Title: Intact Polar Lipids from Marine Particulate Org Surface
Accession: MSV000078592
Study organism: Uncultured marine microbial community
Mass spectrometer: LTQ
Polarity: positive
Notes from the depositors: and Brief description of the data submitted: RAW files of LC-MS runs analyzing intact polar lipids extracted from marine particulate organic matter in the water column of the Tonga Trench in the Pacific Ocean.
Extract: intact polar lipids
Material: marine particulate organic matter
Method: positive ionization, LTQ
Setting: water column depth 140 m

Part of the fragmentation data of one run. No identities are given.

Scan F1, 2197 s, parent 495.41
strong (>30%): 211.1673
medium (5-30%): 193.1192 183.0560 239.2556 229.1735
weak (<5%): 151.0346 137.0300 452.0757 285.1539

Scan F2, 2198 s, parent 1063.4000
strong (>30%): 975.3654 811.2843 1019.6583 440.9777 705.1983 573.1493 1045.1042 616.9220 311.3646 1040.5320 341.1851
medium (5-30%): 385.1123 723.3870 353.3654 711.2740 604.9980 515.5491 957.2798 983.5957 693.4203 415.2660 399.3497

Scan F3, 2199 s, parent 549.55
strong (>30%): 540.8463 414.8637
medium (5-30%): 532.5529 355.6766 475.0842 406.1260
weak (<5%): 377.6993 406.7361 221.1508 333.7970 497.0342 519.0641 385.1080 265.0960 341.1189 378.3565 443.5418 400.2664 476.1318 531.4573 356.3288 199.2225

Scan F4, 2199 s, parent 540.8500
strong (>30%): 406.2233
medium (5-30%): 221.1106 355.7512 265.0812 518.9389 177.1737 199.1160 385.0555 287.1039 243.1788 309.1088 496.7809 377.7538 520.1660 341.2020 384.2413 415.3794
weak (<5%): 399.7114 310.9950 397.1166 447.3657 428.8125

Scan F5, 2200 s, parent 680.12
strong (>30%): 661.4318
medium (5-30%): 627.0854 662.4429 642.8254 625.0202 619.2598 616.6072 618.3522 566.8660 485.0037 663.3760 623.1675 651.5756 644.3099 635.1537 660.1964 452.9700 637.5784 530.0744 592.8844 632.6937 628.9284

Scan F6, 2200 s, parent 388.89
strong (>30%): 370.9643
medium (5-30%): 194.9949 372.0634
weak (<5%): 296.3498 149.0564 380.7180 361.0742 121.9282 328.1536

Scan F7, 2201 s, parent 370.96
strong (>30%): 329.0101
medium (5-30%): 195.0237 310.9718 353.0142 295.0845 268.9376
weak (<5%): 237.0701 203.1355 252.8823 286.9024 116.9245

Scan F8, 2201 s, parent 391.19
strong (>30%): 148.9519 279.0618
medium (5-30%): 166.9891 372.0427 112.9300
weak (<5%): 373.1874 194.9754 259.7739 196.0168

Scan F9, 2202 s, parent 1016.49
strong (>30%): 495.4006 512.8891 285.1956
medium (5-30%): 674.6421 512.0336 313.2731
weak (<5%): 324.9362 836.5947 486.7924 998.6542

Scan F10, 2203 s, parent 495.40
strong (>30%): 211.0609
medium (5-30%): 183.1416 137.1233 193.1794 239.1967
weak (<5%): 446.4835 229.2446 151.0956 269.2457 313.3727

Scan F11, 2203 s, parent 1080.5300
strong (>30%): 1063.4807
medium (5-30%): 1064.5710 1062.8596 385.2034 811.3691
weak (<5%): 529.1682 485.2208 309.2229 1019.2495 441.1387 341.1812 617.1757 353.0502 397.0672 705.2819 605.2365 975.3423 661.2424 530.0982 693.0874 573.0977 755.7233

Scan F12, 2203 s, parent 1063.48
strong (>30%): 617.4181 385.1144 353.1389 705.3361 737.5388 485.3453 441.0337 1019.5566 724.5776
medium (5-30%): 605.2574 825.9781 667.6516 811.3646 397.0468 529.2578 793.1302 500.5910 1001.5498 718.2677 1020.6415 1052.8801 443.4883
